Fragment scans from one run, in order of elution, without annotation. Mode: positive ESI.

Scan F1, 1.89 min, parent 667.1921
353.0815;1000|354.0883;462|343.0515;265|354.2120;237|228.1266;233|233.0741;229|352.1387;229|525.1779;226|434.1136;215|215.0431;208|149.0589;201|365.1332;201|355.0859;194|356.0776;186|477.0919;186|346.7506;183|355.2820;183|476.0894;179

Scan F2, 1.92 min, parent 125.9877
84.9603;1000|83.0866;593|120.9796;569|83.0159;545|93.9823;528|99.0457;512|109.0681;463|125.9870;358|112.0254;276|95.0452;244

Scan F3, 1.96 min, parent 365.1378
365.1379;1000|215.0290;116|198.0292;107|312.0595;92|200.1215;83|133.1067;78|122.0600;75|261.2521;66|311.9050;64|276.0262;59|249.0504;56|298.9923;53|303.0274;51|363.1728;47|227.0564;41|151.1073;33|349.1912;26|208.1388;25

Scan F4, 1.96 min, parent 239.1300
163.0771;1000|105.0351;496|117.0903;164|195.0446;120|127.0537;118|164.0829;118|131.0825;110|179.0063;104|136.0515;102|123.0429;99|205.1213;99|149.0616;91|193.1282;88|95.0918;83|213.0688;82|141.0492;80|181.0868;80|179.1792;79

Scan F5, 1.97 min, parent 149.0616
149.0621;1000|105.0347;182|103.0824;22|102.1340;18|84.9635;18|87.0485;18|106.0400;18|112.0277;17|132.0082;17|130.9665;16|85.9540;15|78.9149;13|130.0535;12|99.8785;12|105.1228;9|101.8991;7|92.9926;6

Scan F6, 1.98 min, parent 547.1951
337.1070;1000|338.1093;249|233.0818;177|339.1092;72|234.0849;70|407.0583;31

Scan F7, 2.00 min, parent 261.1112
261.1117;1000|242.0882;107|245.1754;102|249.0753;100|125.0917;97|243.1100;90|118.0913;89|102.0616;80|128.0189;80|85.0697;79|207.1348;79|167.1069;74|225.1523;70|123.1120;69|211.1694;69|197.0456;67|251.1344;66|226.1556;64

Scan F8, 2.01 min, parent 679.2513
365.1366;1000|337.1052;572|366.1383;262|338.1107;93|331.0782;41|520.2294;40|675.3085;39|163.0766;39|427.1511;39|258.2276;38|296.6764;37|507.1326;37|385.1957;36|445.2179;36|363.1725;35|365.2033;35|350.9539;34|369.3087;34

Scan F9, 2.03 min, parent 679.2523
365.1374;1000|337.1069;500|366.1424;250|338.1123;179|339.1144;47|366.1868;42|367.1469;38|565.3702;37|516.1164;36|165.1112;36|305.1418;33|164.9989;33|344.8770;31|628.1068;31

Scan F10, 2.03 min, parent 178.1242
178.1276;1000|136.0747;402|105.0440;333|119.0491;329|139.9865;329|108.0492;320|128.0527;315|151.0290;311|162.1312;265|93.0711;260|162.0932;260|143.1130;256|159.0103;205|161.1102;192|107.9521;178

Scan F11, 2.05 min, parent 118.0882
118.0880;1000|102.0235;152|94.0113;112

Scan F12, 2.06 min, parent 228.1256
149.0614;1000|211.0993;259|150.0641;150|105.0355;130|125.1014;59|109.0695;55|123.0842;53|212.0976;53|191.1513;52|106.0374;50|85.1010;36|193.1329;36|205.0872;36|95.9272;35|209.1512;33|127.1141;32

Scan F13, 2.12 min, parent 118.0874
118.0874;1000|91.0607;163|90.0581;147|89.0610;142|81.9885;109

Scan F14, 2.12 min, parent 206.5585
195.0505;1000|105.0335;517|149.0638;444|123.0810;430|171.1057;364|113.0608;351|161.9994;351|169.0189;318|197.0112;311|142.0968;292|160.9914;278|179.0060;278|196.0394;179|202.7846;139|195.2359;132|195.0165;126|196.8000;60

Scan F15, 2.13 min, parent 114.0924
114.0923;1000|85.0642;121|85.0788;118

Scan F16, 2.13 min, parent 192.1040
192.1050;1000|171.0823;227|167.9816;200|155.1064;194|147.9882;182|112.0044;155|150.9800;143|107.9623;140|113.9673;125|111.0827;122|146.9984;113|99.0793;96|156.1107;90|148.0051;84

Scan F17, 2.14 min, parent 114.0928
114.0934;1000|97.0655;131|101.0319;75

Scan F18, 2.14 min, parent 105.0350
105.0351;1000|79.0208;120

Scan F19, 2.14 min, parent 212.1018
149.0619;1000|105.0347;423|150.0653;113|195.1277;40|106.0375;39

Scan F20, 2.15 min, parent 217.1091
105.0352;1000|217.1084;575|160.9909;548|195.0498;521|192.0879;320|195.1082;265|117.0502;260|199.1046;256|147.0756;237|204.0549;228|197.0174;224|206.0674;224|201.1152;219|183.1414;201|194.9444;183|183.0984;173|184.1085;169|179.0061;164

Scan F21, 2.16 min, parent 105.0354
105.0355;1000|105.0024;152|105.0696;141|105.1002;33

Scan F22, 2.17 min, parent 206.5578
195.0523;1000|155.1113;878|105.0361;832|143.9725;527|190.1202;527|204.0570;519|190.0928;473|161.0217;435|137.0943;420|179.0047;397|81.0355;374|143.0818;374|167.0220;359|202.0464;351|189.0446;267|202.0210;267|189.1320;252|160.9889;206

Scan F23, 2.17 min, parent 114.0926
114.0928;1000|97.0663;219|107.9437;174|96.0439;132

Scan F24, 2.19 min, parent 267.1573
267.1581;1000|257.0659;897|249.1529;882|105.0369;779|249.1974;721|99.0832;706|189.1319;706|243.0941;676|209.1232;662|205.1181;647|161.0948;603|109.1012;500|149.1002;441|142.0896;397|138.8478;279|227.1009;279|251.2003;221|183.1009;191

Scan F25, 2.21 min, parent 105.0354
105.0346;1000|88.0248;113

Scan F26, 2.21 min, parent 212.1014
149.0615;1000|105.0353;378|150.0655;112|123.0414;45|106.0416;33|195.1193;32

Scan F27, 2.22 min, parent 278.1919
278.1920;1000|105.0676;272|234.1377;255|205.1029;243|197.0930;172|159.0803;145|223.1225;142|233.1745;142|105.0350;140|169.0888;140|251.0808;137|165.1341;135|192.0879;135|106.0705;130|261.0687;123|202.0833;115|233.1356;115|218.1091;110

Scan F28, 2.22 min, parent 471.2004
261.1113;1000|233.0797;395|262.1126;218|334.1016;195|253.1261;172|128.0729;160|197.0177;160|337.1023;160|347.0249;152|313.1100;149|452.2076;149|244.0841;147|461.7090;142|132.1040;134|163.0740;134|239.0696;134|435.0879;132|440.2780;129

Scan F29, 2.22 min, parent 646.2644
149.0608;1000|315.1231;617|332.1479;329|337.1061;171|150.0646;132|316.1299;118|333.1541;118|267.1647;84|99.0457;83|308.1491;83|435.2082;83|286.0832;82|151.0656;79|420.1259;79|267.0932;77|333.2047;77|273.0288;76|332.1026;75

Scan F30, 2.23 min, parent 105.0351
105.0360;1000|100.0334;127|79.0172;117|101.0260;111|95.0511;93|85.0459;79

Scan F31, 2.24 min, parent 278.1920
278.1952;1000|117.0725;612|233.1323;488|234.1317;450|260.0645;438|237.0455;425|102.0435;400|155.0991;381|234.0739;363|261.2005;356|165.0907;350|191.0920;350|206.0960;350|232.9530;331|250.1557;319|235.1335;312|105.0717;306|167.0659;306

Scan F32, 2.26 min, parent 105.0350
105.0348;1000|79.0208;174

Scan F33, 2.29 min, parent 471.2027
261.1121;1000|132.1062;307|262.1156;288|297.2106;204|334.0922;198|233.0843;188|438.5319;182|183.1495;179|209.1118;158|219.2084;158|369.1556;158|208.1155;152|286.1806;152|269.7637;147|211.1462;144|258.0071;141|179.0034;139|268.1630;139

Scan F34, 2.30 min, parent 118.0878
118.0884;1000|108.0140;209|89.0404;153|100.0751;138

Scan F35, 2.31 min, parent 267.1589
267.1610;1000|209.0831;548|179.0274;447|136.0931;407|95.0510;377|141.0939;342|167.0992;332|179.0486;312|83.0504;307|85.1027;296|231.1602;296|153.1002;286|169.0164;286|197.0201;276|245.0913;276|175.0126;271|179.0045;271|249.1412;271

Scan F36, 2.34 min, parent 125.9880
99.0853;1000|81.0714;445|82.0390;307|84.9597;299|110.1023;255

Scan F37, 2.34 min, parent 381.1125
149.0615;1000|363.3277;948|310.0503;831|105.0350;792|323.0864;766|217.0653;753|125.0961;740|349.1277;740|234.0768;714|112.0739;688|181.1214;675|162.1234;662|197.1237;585|254.0726;585|347.8252;545|268.0622;533|337.2008;533|379.1140;533

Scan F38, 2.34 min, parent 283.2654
265.1460;1000|245.0166;685|135.0816;657|141.1341;621|155.1114;621|197.0204;611|229.1217;611|264.2323;602|105.0330;593|125.1028;583|234.0616;574|125.1361;565|247.1506;565|255.0843;565|123.1186;556|267.1575;556|121.0671;528|142.1680;519

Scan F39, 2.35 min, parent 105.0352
105.0346;1000|90.1091;173|84.9616;142

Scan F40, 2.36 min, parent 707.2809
365.1358;1000|233.0773;292|139.0401;201|249.0658;201|527.1071;195|244.1306;193|489.1996;193|368.1328;190|428.0881;190|403.0717;176|389.0441;173|366.1405;170|529.2360;170|367.2219;161|424.9516;159|417.0634;153|293.1806;150|606.0491;150

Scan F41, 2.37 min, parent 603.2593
365.1392;1000|261.1107;836|337.1080;448|246.9933;442|229.1548;430|271.2285;430|146.0840;418|366.1484;406|425.0541;400|333.1357;394|402.9160;388|163.0714;382|109.0660;376|363.2254;376|160.9896;370|179.0034;364|332.1931;358|354.0814;352

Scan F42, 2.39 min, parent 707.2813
365.1366;1000|366.1366;379|395.0620;374|377.0035;359|389.1837;359|259.0298;333|249.0469;318|320.1381;287|425.1154;277|409.0594;272|416.1544;272|373.1921;267|671.9338;256|355.1818;251|525.1645;251|243.0974;241|448.1290;241|288.8974;236

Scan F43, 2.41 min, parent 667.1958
353.0795;1000|355.2789;369|160.9938;344|398.1138;338|275.9959;333|337.1003;333|338.1050;302|133.0605;297|479.0867;287|335.0574;282|466.2557;277|454.1113;272|240.0970;267|336.1536;267|482.0151;267|564.0323;261|517.6745;256|463.1147;246

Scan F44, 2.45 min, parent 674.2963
163.0766;1000|149.0619;915|365.1346;358|343.1549;337|316.1209;267|315.1234;264|164.0777;232|438.0240;217|225.1371;208|507.2350;202|523.1301;197|332.1543;188|672.1346;188|301.2198;185|355.1180;185|360.1817;167|366.1406;167|585.2799;164

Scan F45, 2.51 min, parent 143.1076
143.1100;1000|97.0676;338|126.0987;328|79.0651;314|125.0945;314|81.0679;299|84.9617;279|125.9872;279|105.0372;245|126.1278;186|127.0851;152|97.0362;108|97.1009;93

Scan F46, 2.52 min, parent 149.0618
149.0617;1000|105.0356;331|97.0656;24|103.8548;24|106.0406;24|131.9761;24|87.0429;23|105.0616;23|85.0185;23|113.0589;22|114.1330;22|103.0602;20|112.9152;20|93.0711;19|102.9734;19|83.0885;18|104.9088;18|88.9524;17

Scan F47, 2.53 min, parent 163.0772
163.0760;1000|105.0365;393|106.0454;187|143.0606;182|151.0608;168|144.1015;163|113.9611;144|114.0927;139|98.9726;131|86.9650;115|121.9590;115|130.0739;16

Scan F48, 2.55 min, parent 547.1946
337.1067;1000|338.1107;268|233.0805;151|234.0842;66

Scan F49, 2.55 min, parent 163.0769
163.0770;1000|105.0348;693|84.9597;276|122.0993;271|106.0355;266|116.9920;171|112.0758;106

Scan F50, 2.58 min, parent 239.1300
163.0774;1000|105.0342;477|117.0969;265|147.1188;178|198.8156;178|239.1290;142|123.0457;139|146.0695;139|163.1119;139|233.0771;137|145.0765;135|219.0847;135|161.0620;130|190.0763;128|228.0905;128|135.0768;126|123.0831;121|176.9850;121

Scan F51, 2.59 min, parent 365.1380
365.1379;1000|195.1277;111|360.6690;69|256.1523;68|307.1660;66|347.3188;63|146.1057;61|279.1060;60|300.9579;60|346.2404;59|273.0781;58|277.1236;57|333.2121;56|284.1901;52|233.0777;51|163.0766;50|224.0500;50|284.0862;50

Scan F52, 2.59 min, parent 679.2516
365.1382;1000|337.1067;690|366.1414;259|338.1089;148|163.0723;113|367.1466;79|211.1174;42|594.8364;41|254.0663;40|410.2512;40|589.0038;38|641.1011;37|296.1357;36|480.2107;36|393.1759;35|376.9575;34|247.0621;33|338.1872;33

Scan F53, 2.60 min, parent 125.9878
84.9604;1000|75.8963;872|108.0450;843|97.1027;829|98.0630;743|109.0640;729|97.0655;243|78.0344;129|119.1608;86

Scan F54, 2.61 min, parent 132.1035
132.1031;1000|86.0982;493|120.1567;111|87.1041;96

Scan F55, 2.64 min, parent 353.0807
353.0790;1000|134.8437;597|286.1671;579|289.0529;570|182.1393;526|334.3123;526|161.1025;491|217.0418;491|177.0222;482|267.0671;474|160.9877;438|333.1067;430|303.1827;421|254.0471;412|327.2983;404|351.2132;404|328.1008;395|351.1175;377

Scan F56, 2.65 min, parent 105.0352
105.0358;1000|88.0248;332|78.0466;203

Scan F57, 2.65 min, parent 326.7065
244.1308;1000|185.1672;658|213.1623;655|147.0824;286|227.1030;254|198.1276;247|310.2102;245|245.1351;240|169.1340;177|214.1707;166|86.0995;156|186.1638;152|293.1805;147|325.1728;138|311.1468;136|148.0825;129|215.1249;127|149.0663;122

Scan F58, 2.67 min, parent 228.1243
149.0618;1000|211.0983;338|105.0357;265|212.1019;158|150.0619;70|119.0880;69|167.0709;60|211.0509;60|131.0846;59|97.0674;58|191.1385;53|105.0576;52|150.0793;52|192.1457;52|181.0518;49|86.0202;47|127.1118;47|223.0571;47

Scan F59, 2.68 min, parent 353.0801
254.1358;1000|90.0619;987|267.0833;857|334.3049;857|230.0794;844|163.0739;792|351.2200;792|295.0469;766|318.1849;766|306.2014;753|224.9493;740|252.1244;714|310.0852;701|353.0770;688|130.0488;649|195.0998;636|192.0685;624|165.1238;610

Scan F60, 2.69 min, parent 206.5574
105.0353;1000|204.0591;403|205.0555;393|181.0116;387|195.0500;382|160.9939;317|189.1157;312|109.0639;285|95.0878;280|159.1805;280|165.0778;280|149.0988;263|162.0196;253|137.1013;247|123.1229;226|162.1335;220|179.0858;194|162.0500;188

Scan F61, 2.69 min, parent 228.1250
149.0616;1000|211.0988;388|105.0341;344|150.0657;184|99.0437;119|106.0417;115|123.0766;110|147.1913;103|197.0427;103|124.0511;101|149.0080;101|169.9117;101|211.1779;100|191.1055;93|198.1464;93|95.0510;91|135.0815;89|193.1583;79

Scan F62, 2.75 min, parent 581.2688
337.1073;1000|267.1608;756|365.1317;531|315.1253;281|338.1086;268|353.0799;239|267.1233;206|311.1960;204|407.0565;185|446.1873;185|462.6749;185|375.1842;182|113.0630;174|247.0809;174|219.0791;172|543.1878;172|366.1105;164|575.5968;164

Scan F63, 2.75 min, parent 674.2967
163.0751;1000|343.1523;712|149.0604;550|365.1365;475|337.1060;381|271.0125;295|315.1280;288|342.1872;263|324.0770;259|378.0698;237|344.1536;234|222.8851;223|230.1067;223|460.1087;209|529.0715;209|315.1642;194|138.0668;191|515.0779;191

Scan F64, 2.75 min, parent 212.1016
149.0610;1000|105.0350;333|150.0645;127|106.0369;52|123.0451;42

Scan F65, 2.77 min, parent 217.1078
105.0362;1000|217.1100;743|194.0435;672|195.0531;637|215.0241;602|99.0488;575|172.9283;531|178.1269;531|101.0999;522|113.1032;522|194.9463;496|199.0934;487|143.1081;434|107.0884;381|172.1345;381|183.0986;381|179.0076;310|165.0907;301

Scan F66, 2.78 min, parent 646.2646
149.0609;1000|315.1227;531|337.1064;458|332.1494;191|316.1276;180|150.0641;159|338.1176;125|501.6011;111|643.7108;94|612.0931;93|616.2657;90|354.0702;86|138.8948;83|105.0472;81|482.1117;81|643.2822;81|295.1315;79|403.0477;79

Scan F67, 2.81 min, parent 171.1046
155.1100;1000|127.1097;800|107.0905;770|111.1247;640|153.0979;580|130.0920;560|135.0793;500|130.1260;490|156.0487;490|131.9304;460|155.0743;440|152.9528;250

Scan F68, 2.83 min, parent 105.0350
105.0350;1000|101.5270;179

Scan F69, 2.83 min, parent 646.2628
149.0614;1000|337.1071;731|315.1235;647|150.0678;451|332.1512;305|333.1546;291|179.0034;215|316.1224;182|392.2657;160|245.0850;154|433.0914;143|483.1202;135|309.8052;133|202.0550;129|434.0683;127|290.7553;125|116.0779;123|272.1523;121

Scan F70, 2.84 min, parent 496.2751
337.1069;1000|261.1076;323|266.1129;311|478.2695;261|338.1042;226|363.2442;188|365.1372;182|289.1339;179|496.2799;179|236.0822;170|193.0726;167|272.0802;167|348.9975;167|377.0653;167|223.0957;164|179.0007;161|207.1130;158|479.2612;155

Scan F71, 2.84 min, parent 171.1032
171.1044;1000|82.0822;776|123.0391;646|97.0680;586|155.1061;535|125.0961;491|101.0269;483|135.0492;457|95.0839;440|117.0673;440|152.9674;422|119.0826;414|148.9837;405|153.0903;379|140.9735;354|139.0471;319|125.9870;216

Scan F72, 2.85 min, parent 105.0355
105.0348;1000|77.0418;157

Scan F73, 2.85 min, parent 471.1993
261.1130;1000|233.0764;419|338.1064;346|163.0764;239|213.1671;235|234.1020;221|350.9573;221|164.1112;218|181.0490;218|237.0758;208|229.1546;197|373.1190;190|363.1305;187|337.0984;173|123.1163;166|130.0896;166|133.0881;163|451.2145;156

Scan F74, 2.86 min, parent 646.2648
149.0616;1000|337.1057;773|315.1243;760|332.1472;413|150.0654;194|391.1089;148|337.1408;130|441.0705;127|471.0370;123|267.1580;121|366.1292;115|504.0970;113|332.0588;111|609.2881;111|105.0350;107|482.7401;107|569.7215;107|305.1240;106

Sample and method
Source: Homo sapiens
Acquired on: maXis
Preparation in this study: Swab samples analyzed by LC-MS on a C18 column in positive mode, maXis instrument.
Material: surfboard swab
Method: C18 column, positive mode, maXis
Project: Surferbiome London
Repository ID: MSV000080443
